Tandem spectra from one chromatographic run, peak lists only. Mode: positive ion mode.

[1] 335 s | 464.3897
ions = [
    (464.3886, 100),
    (261.1253, 37),
    (258.1841, 28),
    (136.0616, 24),
    (191.1296, 11),
    (159.0582, 7),
    (190.1248, 7),
    (312.2322, 6),
    (325.2762, 5),
    (326.2486, 5),
    (348.0713, 5),
    (259.1924, 4),
    (176.1059, 4),
    (328.2662, 4),
    (147.1035, 4),
    (262.1311, 4),
    (243.1168, 3),
    (184.0957, 3),
    (142.0846, 3),
    (313.2347, 3),
    (88.0234, 3),
    (132.0472, 3)
]

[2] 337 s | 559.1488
ions = [
    (559.1489, 100),
    (361.0263, 5),
    (177.1127, 2),
    (107.0876, 1)
]

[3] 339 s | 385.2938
ions = [
    (385.2929, 100),
    (225.0427, 13),
    (299.0614, 8)
]

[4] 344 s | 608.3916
ions = [
    (467.3740, 100),
    (468.3780, 39),
    (605.4216, 19),
    (109.1024, 14),
    (229.1447, 10),
    (606.4272, 10),
    (313.2796, 10),
    (173.1169, 9),
    (469.3805, 8),
    (155.1083, 8),
    (198.1479, 8),
    (239.2391, 7),
    (97.1030, 5),
    (605.3553, 4),
    (352.1592, 4),
    (297.2417, 4),
    (67.0551, 3)
]

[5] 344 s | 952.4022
ions = [
    (525.3713, 100),
    (348.0703, 46),
    (526.3760, 33),
    (423.3044, 17),
    (136.0628, 16),
    (159.0603, 8),
    (527.3746, 8),
    (952.4066, 5),
    (265.2515, 5),
    (349.0768, 4),
    (424.3125, 4),
    (428.0359, 4),
    (137.0660, 4),
    (250.0954, 3),
    (261.1252, 3),
    (341.0974, 3),
    (279.0651, 2),
    (499.3636, 2)
]

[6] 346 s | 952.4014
ions = [
    (525.3726, 100),
    (348.0699, 43),
    (526.3765, 38),
    (423.3037, 15),
    (527.3730, 11),
    (136.0623, 9),
    (952.3924, 5),
    (349.0756, 5),
    (424.3088, 5),
    (250.0919, 4),
    (428.0349, 3),
    (265.2544, 3),
    (261.1222, 3),
    (341.0934, 3),
    (184.0961, 2)
]

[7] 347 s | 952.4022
ions = [
    (525.3730, 100),
    (348.0724, 36),
    (526.3757, 31),
    (423.3042, 20),
    (136.0610, 15),
    (527.3746, 13),
    (952.4031, 10),
    (261.1261, 7),
    (428.0378, 6),
    (159.0594, 6),
    (349.0756, 5),
    (424.3070, 4),
    (265.2563, 4),
    (528.3936, 3),
    (341.1003, 2),
    (184.1005, 2)
]

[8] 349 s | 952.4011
ions = [
    (525.3731, 100),
    (348.0712, 41),
    (526.3737, 29),
    (136.0621, 15),
    (423.2999, 14),
    (527.3746, 11),
    (159.0597, 9),
    (952.3978, 7),
    (424.3104, 7),
    (265.2522, 4),
    (349.0749, 4),
    (428.0342, 3),
    (250.0887, 3),
    (341.0931, 3),
    (137.0647, 2),
    (261.1247, 2),
    (512.0946, 2),
    (357.1537, 2)
]

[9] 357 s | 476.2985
ions = [
    (476.2980, 100),
    (474.2838, 50),
    (261.1284, 16),
    (225.0470, 9),
    (474.3512, 9),
    (420.2390, 7),
    (418.2177, 6),
    (277.1416, 5),
    (473.3506, 5),
    (159.0553, 4),
    (136.0643, 4),
    (301.1574, 3),
    (137.0621, 3)
]

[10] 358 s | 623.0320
ions = [
    (623.0321, 100),
    (540.0051, 76),
    (477.9885, 29),
    (558.0176, 23),
    (475.9942, 16),
    (455.9876, 15),
    (393.9702, 15),
    (541.0082, 10),
    (331.9539, 10),
    (413.9765, 10),
    (415.9717, 8),
    (351.9591, 8),
    (457.9829, 5),
    (289.9430, 4),
    (353.9552, 4),
    (269.9365, 3)
]

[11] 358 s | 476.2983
ions = [
    (476.2973, 100),
    (474.2834, 51),
    (261.1296, 10),
    (418.2163, 7),
    (473.3395, 7),
    (299.0636, 5),
    (136.0636, 4),
    (223.0650, 4),
    (257.0820, 3),
    (197.0817, 3),
    (419.2225, 3),
    (420.2363, 3)
]

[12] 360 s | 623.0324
ions = [
    (623.0311, 100),
    (540.0053, 78),
    (477.9897, 30),
    (558.0193, 24),
    (455.9880, 19),
    (393.9699, 14),
    (475.9937, 14),
    (415.9708, 11),
    (541.0071, 10),
    (413.9743, 9),
    (331.9541, 8),
    (289.9447, 6),
    (351.9577, 5),
    (457.9851, 4)
]

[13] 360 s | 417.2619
ions = [
    (417.2607, 100),
    (291.1188, 5),
    (119.0848, 4)
]

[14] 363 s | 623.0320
ions = [
    (623.0326, 100),
    (540.0065, 79),
    (477.9893, 28),
    (558.0157, 27),
    (393.9720, 14),
    (475.9945, 14),
    (455.9875, 12),
    (415.9720, 10),
    (413.9774, 9),
    (541.0090, 8),
    (331.9539, 8),
    (457.9828, 6),
    (351.9617, 5),
    (289.9434, 5)
]

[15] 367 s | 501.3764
ions = [
    (501.3781, 100),
    (430.3684, 10),
    (123.1173, 5),
    (431.3745, 4),
    (364.3262, 3)
]

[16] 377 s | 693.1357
ions = [
    (693.1322, 100),
    (549.4850, 43),
    (550.4944, 15),
    (521.4597, 14),
    (551.4955, 10),
    (121.1004, 6),
    (237.2217, 6),
    (95.0879, 5),
    (691.4365, 4),
    (280.2656, 4),
    (523.4632, 4),
    (691.4944, 4),
    (89.0603, 3),
    (239.2382, 3),
    (311.2599, 3),
    (690.4308, 3)
]

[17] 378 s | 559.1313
ions = [
    (559.1304, 100),
    (301.2122, 14),
    (357.0688, 11),
    (301.0609, 10),
    (225.0526, 8),
    (287.0096, 8),
    (300.0629, 7),
    (224.0660, 7),
    (356.0699, 6),
    (299.0615, 6),
    (223.0626, 6),
    (285.0086, 5),
    (358.0688, 5),
    (227.0405, 5),
    (355.0683, 4),
    (557.4127, 3),
    (226.0425, 3),
    (286.0129, 3),
    (228.0439, 2),
    (557.3554, 2),
    (302.0600, 2),
    (282.0526, 2)
]

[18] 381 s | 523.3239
ions = [
    (523.3241, 100),
    (521.3099, 57),
    (467.2643, 10),
    (465.2495, 5),
    (468.2711, 3),
    (521.4910, 2),
    (521.4532, 2)
]

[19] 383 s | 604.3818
ions = [
    (604.3812, 100),
    (602.3658, 63),
    (546.3018, 7),
    (548.3189, 7),
    (549.3202, 3),
    (547.3064, 2),
    (465.3987, 2)
]

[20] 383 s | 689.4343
ions = [
    (689.4354, 100),
    (549.4864, 20),
    (547.4731, 10),
    (633.3708, 6),
    (550.4930, 6),
    (548.4776, 5),
    (521.4570, 3),
    (517.3177, 3),
    (551.5016, 2),
    (280.2593, 2),
    (195.0015, 2),
    (634.3734, 2),
    (237.2261, 2),
    (81.0731, 2),
    (184.0757, 2),
    (311.2567, 1),
    (83.0870, 1),
    (546.3178, 1),
    (123.1162, 1)
]

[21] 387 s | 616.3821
ions = [
    (616.3821, 100),
    (560.3197, 8),
    (561.3227, 3),
    (486.2499, 2),
    (562.3327, 1),
    (535.3212, 1),
    (540.0090, 1),
    (504.2614, 1)
]

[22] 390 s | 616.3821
ions = [
    (616.3834, 100),
    (560.3165, 9),
    (540.0057, 7),
    (561.3270, 5),
    (562.3327, 3),
    (477.9874, 3),
    (351.9611, 2),
    (563.3432, 2),
    (336.1397, 2)
]

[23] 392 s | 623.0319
ions = [
    (623.0324, 100),
    (540.0055, 82),
    (558.0157, 32),
    (477.9880, 28),
    (475.9924, 20),
    (455.9854, 16),
    (393.9707, 14),
    (541.0083, 11),
    (413.9779, 11),
    (415.9728, 10),
    (351.9612, 8),
    (457.9828, 7),
    (289.9440, 6),
    (331.9519, 6),
    (291.9384, 4),
    (329.9560, 4),
    (559.0191, 4),
    (353.9570, 4),
    (373.9634, 4),
    (290.9270, 4)
]

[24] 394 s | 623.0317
ions = [
    (623.0316, 100),
    (540.0059, 76),
    (477.9894, 27),
    (558.0159, 25),
    (393.9707, 16),
    (475.9921, 15),
    (455.9868, 14),
    (415.9728, 12),
    (413.9753, 11),
    (331.9535, 8),
    (541.0071, 8),
    (351.9609, 5),
    (457.9838, 5),
    (289.9432, 5),
    (353.9576, 4),
    (559.0195, 4)
]

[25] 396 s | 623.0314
ions = [
    (623.0318, 100),
    (540.0060, 80),
    (477.9893, 31),
    (558.0169, 28),
    (455.9886, 16),
    (393.9710, 16),
    (475.9933, 15),
    (413.9765, 11),
    (541.0091, 10),
    (415.9732, 9),
    (331.9551, 8),
    (351.9597, 7),
    (289.9434, 6),
    (457.9839, 5),
    (125.9922, 4),
    (287.9478, 4),
    (353.9548, 4),
    (373.9662, 4),
    (290.9280, 4),
    (333.9482, 4),
    (291.9401, 4)
]

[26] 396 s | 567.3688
ions = [
    (277.1786, 100),
    (327.1587, 55),
    (313.1814, 14),
    (279.1931, 13),
    (278.1814, 12),
    (567.3659, 12),
    (329.1705, 7),
    (565.3011, 5),
    (328.1640, 5),
    (330.1745, 4),
    (120.9954, 4),
    (311.2839, 4)
]

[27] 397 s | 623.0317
ions = [
    (623.0319, 100),
    (540.0047, 85),
    (477.9893, 29),
    (558.0164, 26),
    (393.9708, 18),
    (475.9919, 17),
    (455.9873, 13),
    (415.9719, 12),
    (541.0075, 11),
    (331.9544, 9),
    (413.9776, 9),
    (351.9596, 6),
    (289.9416, 4),
    (333.9500, 4),
    (457.9816, 4),
    (125.9919, 4),
    (291.9377, 4),
    (559.0226, 4),
    (287.9458, 4),
    (373.9613, 3)
]

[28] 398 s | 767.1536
ions = [
    (767.1535, 100),
    (549.4883, 3),
    (184.0731, 3),
    (326.2722, 2),
    (117.0906, 2),
    (429.2656, 2),
    (597.4923, 1),
    (765.5313, 1),
    (137.1023, 1),
    (81.0323, 1),
    (415.0485, 1),
    (186.1252, 1)
]

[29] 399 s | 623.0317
ions = [
    (623.0314, 100),
    (540.0056, 81),
    (477.9881, 29),
    (558.0177, 27),
    (475.9929, 15),
    (393.9713, 13),
    (541.0081, 13),
    (455.9860, 13),
    (331.9535, 12),
    (413.9774, 9),
    (415.9714, 9),
    (351.9603, 6),
    (289.9431, 5),
    (457.9846, 4),
    (353.9538, 4),
    (559.0180, 4)
]

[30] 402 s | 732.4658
ions = [
    (732.4653, 100),
    (730.4524, 12),
    (676.4030, 6),
    (677.4051, 2),
    (589.5184, 2),
    (675.3964, 1),
    (674.3875, 1),
    (602.3328, 1),
    (591.5311, 1),
    (620.3387, 1),
    (590.5184, 1)
]

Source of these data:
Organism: Escherichia coli
MS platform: impact HD
Preparation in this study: Dried culture extracted with methanol-water (4:1); UltiMate 3000 UPLC, Kinetex C18 1.7 um 50x2.1 mm column, Bruker maXis Impact Q-TOF, ESI positive mode.
Extract: methanol-water (4:1)
Study: Akkermansia muciniphila BGC cloned vector
Keywords: Gut microbiome, Akkermansia muciniphila
